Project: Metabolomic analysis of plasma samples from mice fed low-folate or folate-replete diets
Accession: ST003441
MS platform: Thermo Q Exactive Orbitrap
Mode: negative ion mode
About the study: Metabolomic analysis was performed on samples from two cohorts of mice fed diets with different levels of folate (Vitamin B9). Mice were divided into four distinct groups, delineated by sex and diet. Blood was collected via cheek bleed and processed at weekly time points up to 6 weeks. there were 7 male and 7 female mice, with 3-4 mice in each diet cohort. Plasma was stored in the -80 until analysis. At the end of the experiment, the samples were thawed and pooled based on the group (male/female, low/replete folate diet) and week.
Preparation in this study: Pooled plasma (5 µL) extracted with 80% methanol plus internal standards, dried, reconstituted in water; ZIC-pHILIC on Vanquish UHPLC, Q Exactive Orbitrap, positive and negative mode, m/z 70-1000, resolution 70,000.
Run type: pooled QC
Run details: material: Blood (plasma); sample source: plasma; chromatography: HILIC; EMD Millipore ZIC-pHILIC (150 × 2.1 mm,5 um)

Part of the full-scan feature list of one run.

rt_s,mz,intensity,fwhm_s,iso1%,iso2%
895,80.965,2.6e5,7,-,-
895,125.900,5.8e4,15,-,-
896,381.204,3.9e4,60,-,-
897,78.959,4.9e4,15,-,-
898,80.965,2.3e5,6,-,-
900,116.929,3.1e5,162,-,-
900,121.030,2.5e5,10,-,-
900,358.882,7.3e4,163,29,-
901,114.936,7.5e4,56,-,-
904,80.965,2.5e5,15,-,-
904,125.900,4.9e4,9,-,-
912,117.929,3.6e4,129,-,-
917,140.966,4.5e4,193,-,-
918,134.920,3.9e4,9,-,-
919,114.933,7.5e4,10,-,-
920,78.959,4.4e4,11,-,-
921,276.932,8.9e4,180,-,-
923,90.972,1.3e5,278,-,-
924,280.904,7.4e4,192,-,-
924,134.961,3.8e4,164,-,-
928,121.030,2.6e5,16,-,-
929,80.965,2.4e5,13,-,-
932,194.940,1.2e5,192,-,-
935,809.262,4.1e4,16,79,-
936,80.965,2.5e5,9,-,-
936,78.959,4.6e4,11,-,-
940,298.914,1.1e5,192,-,-
942,335.903,5.0e4,96,-,-
945,80.965,2.3e5,7,-,-
945,310.903,1.5e5,118,-,-
945,114.936,6.3e4,18,-,-
946,336.899,1.6e5,139,-,-
946,282.856,1.0e5,18,-,-
946,484.881,5.4e4,24,-,-
946,78.959,5.3e4,6,-,-
946,396.867,4.8e4,21,32,-
946,378.844,3.6e4,23,-,-
947,260.874,2.6e5,17,-,-
947,406.904,2.2e5,119,22,12
947,254.982,9.5e4,13,-,-
948,158.926,8.8e4,18,-,-
949,194.906,4.3e5,165,-,-
949,135.945,3.9e4,135,-,-
951,121.030,2.5e5,11,-,-
951,272.884,8.0e4,164,-,-
951,118.942,4.6e4,16,-,-
952,318.859,1.4e5,16,-,-
952,125.900,1.0e5,34,-,-
952,340.841,5.4e4,15,-,-
952,337.899,4.1e4,121,-,-
953,80.965,2.6e5,9,-,-
956,195.906,6.6e4,164,-,-
959,80.965,2.3e5,11,-,-
959,114.936,7.1e4,55,-,-
960,121.030,2.4e5,6,-,-
960,139.007,2.1e5,137,-,-
960,208.935,7.7e4,94,-,-
960,78.959,3.7e4,6,-,-
962,125.900,8.7e4,15,-,-
964,294.889,3.7e4,92,-,-
965,128.997,2.4e5,101,-,-
966,293.892,4.8e4,118,-,-
970,121.030,2.5e5,30,-,-
970,233.925,1.3e5,148,-,-
970,96.978,1.2e5,125,-,-
970,234.933,3.9e4,193,-,-
970,311.902,3.6e4,91,-,-
971,123.902,2.8e5,52,-,-
971,80.965,2.7e5,10,-,-
971,370.870,5.2e4,81,-,-
976,94.993,1.3e5,130,-,-
976,286.913,4.0e4,98,-,-
977,80.965,2.5e5,16,-,-
980,292.892,2.3e5,129,-,-
981,328.926,1.6e5,196,-,-
981,234.922,8.1e4,140,-,-
981,398.874,3.5e4,174,-,-
982,380.864,3.8e4,141,-,-
983,156.956,7.2e4,189,-,-
983,392.865,6.6e4,180,-,-
991,197.959,4.6e4,208,-,-
992,172.971,6.9e4,165,-,-
994,80.965,2.3e5,7,-,-
996,206.047,8.1e4,201,-,-
1000,121.030,2.5e5,17,-,-
1002,174.963,4.6e4,141,-,-
1003,80.965,2.3e5,11,-,-
1003,154.960,7.2e4,178,-,-
1007,173.958,3.3e5,161,-,-
1008,94.993,1.6e5,32,-,-
1010,212.835,3.7e4,117,-,-
1011,114.936,6.6e4,27,-,-
1013,250.948,1.1e5,195,-,-
1014,155.947,1.5e5,162,-,-
1014,214.833,3.9e4,120,-,-
1015,174.955,2.0e5,169,-,-
1019,239.141,8.1e4,210,-,-
1020,222.916,1.2e5,176,-,-
1022,156.944,1.6e5,192,-,-
1024,220.937,8.1e4,195,-,-
1024,254.920,7.4e4,131,-,-
1025,80.965,2.4e5,18,-,-
1025,414.847,4.5e4,164,-,-
1025,205.833,3.6e4,108,-,-
1030,314.887,9.9e4,189,-,-
1031,80.965,2.4e5,11,-,-
1031,320.897,7.7e4,193,-,-
1037,114.936,5.7e4,12,-,-
1037,260.929,3.5e4,51,-,-
1041,121.030,2.2e5,15,-,-
1041,290.030,3.6e4,150,-,-
1044,170.997,1.7e5,149,-,-
1045,336.869,5.0e4,89,-,-
1047,180.959,8.7e4,192,-,-
1047,354.880,4.7e4,90,-,-
1048,436.829,3.6e4,87,-,-
1052,121.030,2.5e5,6,-,-
1054,178.935,4.3e4,50,-,-
1055,262.908,7.0e4,80,-,-
1056,76.970,3.4e5,6,-,-
1056,246.930,8.8e4,86,13,-
1056,312.012,7.4e4,96,-,-
1056,377.984,6.2e4,27,-,-
1056,376.862,5.3e4,62,-,-
1056,360.889,3.8e4,79,-,-
1058,310.878,1.1e5,26,-,-
1058,328.880,6.1e4,38,-,-
1058,417.977,4.9e4,12,-,-
1058,224.916,4.6e4,77,-,-
1059,140.979,3.3e5,18,-,-
1059,394.852,4.1e4,11,-,-
1059,434.844,3.6e4,10,-,-
1060,169.099,1.0e5,213,-,-
1060,416.842,7.7e4,8,-,-
1060,434.857,6.3e4,7,-,-
1060,291.896,5.2e4,6,-,-
1060,344.878,4.5e4,10,-,-
1060,483.948,3.8e4,11,-,-
1060,474.849,3.8e4,8,-,-
1061,94.993,1.8e5,18,-,-
1061,540.821,5.8e4,7,-,-
1061,456.836,5.7e4,7,-,-
1061,331.895,5.1e4,7,-,-
1061,351.891,5.1e4,11,-,-
1061,646.788,4.6e4,7,-,-
1061,840.707,4.2e4,6,-,-
1061,356.886,3.9e4,8,-,-
1061,303.903,3.7e4,10,-,-
1061,397.860,3.6e4,5,-,-
1062,384.877,1.1e5,7,-,-
1062,417.862,6.4e4,6,-,-
1062,408.856,6.2e4,7,-,-
1062,373.886,4.6e4,7,-,-
1062,364.874,4.0e4,5,-,-
1062,336.890,4.0e4,5,-,-
1062,735.757,3.7e4,7,-,-
1062,495.836,3.6e4,5,-,-
1064,123.902,3.2e5,22,-,-
1064,125.900,1.2e5,101,-,-
1064,640.783,6.3e4,10,-,-
1064,196.867,5.9e4,148,-,-
1064,746.749,4.7e4,5,-,-
1064,693.766,4.4e4,6,-,-
1064,799.733,4.2e4,5,-,-
1064,515.832,3.6e4,7,-,-
1065,80.012,2.2e5,5,-,-
1065,789.744,7.6e4,7,-,-
1065,878.715,5.1e4,6,-,-
1065,127.898,4.8e4,147,-,-
1066,825.398,5.1e4,4,-,-
1066,124.041,4.8e4,8,-,-
1066,860.719,4.1e4,6,-,-
1067,76.970,4.2e5,17,-,-
1067,121.030,2.7e5,69,-,-
1067,115.077,2.0e5,345,-,-
1067,895.373,2.0e5,23,-,-
1067,966.018,1.1e5,4,-,-
1067,184.962,8.7e4,8,-,-
1067,719.098,4.0e4,6,-,-
1068,860.053,2.8e5,9,-,-
1068,264.161,7.9e4,15,-,-
1068,790.076,7.4e4,7,-,-
1070,873.385,2.6e5,9,-,-
1070,838.063,2.5e5,13,-,-
1071,732.430,7.1e4,7,-,-
1071,760.758,6.9e4,8,-,-
1072,666.282,2.4e5,15,-,-
1072,122.963,2.0e5,25,-,-
1072,94.982,7.7e4,14,-,-
1072,180.927,7.7e4,9,-,-
1073,162.955,4.2e5,21,-,-
1073,188.949,2.0e5,10,-,-
1073,162.905,1.5e5,7,-,-
1073,122.931,9.4e4,8,-,-
1073,200.958,7.7e4,24,-,-
1073,185.976,6.1e4,9,-,-
1074,188.930,3.0e5,13,-,-
1074,792.246,2.3e5,13,54,-
1074,400.891,2.2e5,16,-,-
1074,162.951,1.9e5,24,-,-
1074,163.015,1.8e5,6,-,-
1074,229.022,1.5e5,16,-,-
1074,123.003,8.8e4,17,-,-
1074,286.891,7.1e4,7,-,-
1075,789.409,3.4e5,16,-,-
1075,732.095,3.3e5,7,-,-
1075,134.973,2.9e5,21,-,-
1075,122.963,2.5e5,8,-,-
1075,122.972,2.4e5,9,-,-
1075,825.231,1.8e5,13,-,-
1075,389.878,1.6e5,15,-,-
1075,79.865,1.4e5,8,-,-
1075,931.195,1.0e5,10,-,-
1075,91.638,9.4e4,9,-,-
1075,180.971,9.3e4,10,-,-
1075,94.979,7.9e4,17,-,-
1075,789.743,7.7e4,20,-,-
1076,295.406,4.1e5,12,-,-
1076,190.955,3.2e5,16,-,-
1076,256.927,3.0e5,14,-,-
1076,580.314,2.0e5,13,-,-
1076,739.262,2.0e5,16,84,-
1076,156.955,2.0e5,13,-,-
1076,82.974,1.3e5,24,-,-
1076,162.949,1.2e5,18,-,-
1076,100.219,9.6e4,16,-,-
1076,103.413,7.6e4,15,-,-
1076,306.922,7.6e4,24,-,-
1078,877.714,4.6e5,22,-,-
1078,897.709,4.6e5,17,-,-
1078,508.837,4.1e5,14,-,-
1078,686.281,2.5e5,9,67,-
1078,482.872,2.4e5,18,-,-
1078,633.297,2.3e5,12,-,-
1078,480.854,2.3e5,14,-,-
1078,343.898,2.1e5,14,-,-
1078,182.989,2.1e5,25,-,-
1078,237.933,1.7e5,15,-,-
1078,266.930,1.6e5,24,-,-
1078,142.983,1.5e5,23,-,-
1078,100.002,1.5e5,10,-,-
1078,454.353,1.4e5,18,60,-
1078,522.864,1.3e5,10,-,-
1078,183.984,8.9e4,8,-,-
1078,803.408,8.4e4,10,-,-
1078,99.006,8.1e4,18,-,-
1078,720.768,8.1e4,10,-,-
1078,162.974,6.8e4,9,-,-
1079,416.900,4.5e5,14,-,-
1079,970.689,4.1e5,12,-,-
1079,864.724,4.1e5,15,-,-
1079,228.943,3.6e5,21,-,-
1079,400.896,2.9e5,16,-,-
1079,91.640,2.9e5,12,-,-
1079,772.250,2.5e5,14,111,-
1079,560.318,2.2e5,15,66,-
1079,296.920,1.9e5,18,-,-
1079,878.214,1.7e5,17,-,-
1079,303.910,1.7e5,13,-,-
1079,315.402,1.5e5,12,-,-
1079,185.972,1.5e5,14,-,-
1079,103.414,1.2e5,9,-,-
1079,356.905,1.1e5,21,-,-
1079,124.002,1.1e5,18,-,-
1079,402.885,1.0e5,16,-,-
1079,246.898,9.6e4,16,-,-
1079,334.735,9.3e4,16,-,-
1079,331.894,9.0e4,15,-,-
1079,73.728,8.5e4,17,-,-
1079,85.752,7.0e4,7,-,-
1080,719.267,3.1e5,10,103,-
1080,613.301,2.7e5,14,-,-
1080,294.887,2.7e5,16,-,-
1080,580.815,1.8e5,16,-,-
1080,468.856,1.5e5,12,-,-
1080,898.211,9.9e4,20,-,-
1080,760.758,7.5e4,10,-,-
1081,277.925,4.6e5,14,-,-
1081,802.742,3.3e5,24,-,-
1081,171.961,3.1e5,18,-,-
1081,666.784,2.1e5,15,-,-
1081,229.025,1.4e5,18,-,-
1081,79.865,1.4e5,9,-,-
1081,372.895,1.1e5,9,-,-
1081,189.008,1.0e5,18,-,-
1081,83.726,9.3e4,17,-,-
1081,384.877,9.1e4,14,-,-
1081,825.063,8.3e4,17,-,-
1081,186.972,6.3e4,24,-,-
1082,754.088,2.4e5,28,-,-
1082,950.692,2.0e5,7,-,-
1082,362.892,1.8e5,15,-,-
1082,845.229,1.7e5,12,62,-
1082,683.444,1.6e5,18,-,-
1082,164.978,1.5e5,21,-,-
1082,983.678,1.4e5,21,-,-
1082,633.799,1.4e5,17,-,-
1082,102.990,9.8e4,20,-,-
1082,378.887,7.2e4,10,-,-
1083,767.418,2.8e5,9,-,-
1083,122.973,2.3e5,10,-,-
1083,141.982,1.8e5,16,-,-
1083,96.978,1.4e5,96,-,-
1083,122.974,9.3e4,6,-,-
1083,166.954,7.5e4,6,-,-
1083,377.984,6.8e4,13,-,-
1085,312.012,6.0e4,13,-,-
1086,180.959,7.3e4,10,-,-
1086,100.989,5.2e4,12,-,-
1086,168.973,3.9e4,7,-,-
1087,173.958,1.0e5,23,-,-
1087,262.908,8.2e4,7,-,-
1087,328.880,6.0e4,11,-,-
1088,156.944,9.8e4,22,-,-
1088,792.749,5.3e4,8,-,-
1088,113.036,4.2e4,15,-,-
1089,206.047,7.0e4,8,-,-
1090,803.074,4.3e4,6,-,-
1090,768.087,4.2e4,7,-,-
1091,784.083,5.7e4,12,-,-
1093,763.762,1.1e5,9,-,-
1093,783.758,1.0e5,9,-,-
1093,816.742,9.7e4,9,-,-
1093,797.416,8.5e4,5,-,-
1093,819.405,7.8e4,9,-,-
1093,779.735,7.8e4,7,-,-
1093,869.727,7.1e4,6,-,-
1093,713.440,6.3e4,6,-,-
1093,762.093,6.0e4,6,-,-
1093,854.728,5.4e4,11,-,-
1093,922.706,5.1e4,7,-,-
1093,868.058,4.7e4,6,-,-
1093,830.054,3.6e4,6,-,-
1094,490.859,1.5e5,13,-,-
1094,624.809,1.3e5,9,-,-
1094,657.795,1.2e5,9,-,-
1094,530.852,1.2e5,12,-,-
1094,710.778,1.1e5,9,-,-
1094,604.811,1.1e5,14,-,-
1094,116.929,1.1e5,20,-,-
1094,730.774,1.1e5,11,-,-
1094,551.828,1.0e5,11,-,-
1094,677.793,1.0e5,7,-,-
1094,286.917,8.9e4,9,-,-
1094,748.764,8.6e4,5,-,-
1094,852.716,7.5e4,7,-,-
1094,94.983,4.7e4,6,-,-
1094,756.770,4.5e4,6,-,-
1094,383.894,4.0e4,13,-,-
1094,903.380,3.8e4,5,-,-
1094,942.705,3.6e4,6,-,-
1095,384.895,4.7e5,13,7,-
1095,424.888,2.6e5,13,-,-
1095,392.882,2.4e5,11,-,-
1095,339.900,2.4e5,9,-,-
1095,359.896,2.1e5,12,-,-
1095,808.757,1.9e5,9,-,-
1095,914.722,1.3e5,11,-,-
1095,296.941,1.1e5,12,-,-
1095,106.994,1.0e5,18,-,-
1095,571.826,9.9e4,7,-,-
1095,799.731,8.7e4,8,-,-
1095,836.742,8.6e4,9,-,-
1095,673.770,7.9e4,10,-,-
1095,746.749,7.4e4,13,-,-
1095,722.788,6.8e4,6,-,-
1095,616.822,5.7e4,7,-,-
1095,832.713,5.2e4,6,-,-
1095,317.922,5.2e4,10,-,-
1095,510.855,5.0e4,6,-,-
1095,775.771,4.3e4,7,-,-
1095,828.751,4.2e4,6,-,-
1095,881.735,4.1e4,7,-,-
1096,252.951,2.3e5,13,-,-
1096,596.825,1.8e5,12,-,-
1096,840.707,1.3e5,10,19,-
1096,375.870,1.1e5,8,-,-
1096,211.958,1.0e5,12,-,-
1096,355.874,9.9e4,12,-,-
1096,702.792,9.4e4,8,-,-
1096,640.783,8.9e4,11,-,-
1096,726.749,7.1e4,12,-,-
1096,620.787,6.7e4,11,-,-
1096,543.841,6.6e4,7,-,-
1096,693.766,6.6e4,10,-,-
1096,331.913,5.7e4,7,-,-
1096,649.807,5.5e4,6,-,-
1096,669.804,5.0e4,6,-,-
1096,445.864,3.8e4,12,-,-
1097,408.856,1.7e5,11,-,-
1097,522.807,1.7e5,13,-,-
1097,628.774,1.4e5,8,16,-
1097,734.739,1.1e5,10,-,-
1097,946.671,6.7e4,10,-,-
1097,408.914,6.7e4,10,-,-
1097,351.909,6.6e4,7,-,-
1097,792.783,5.7e4,7,-,-
1097,580.851,5.7e4,7,-,-
1097,587.800,5.5e4,8,-,-
1097,807.717,4.7e4,6,-,-
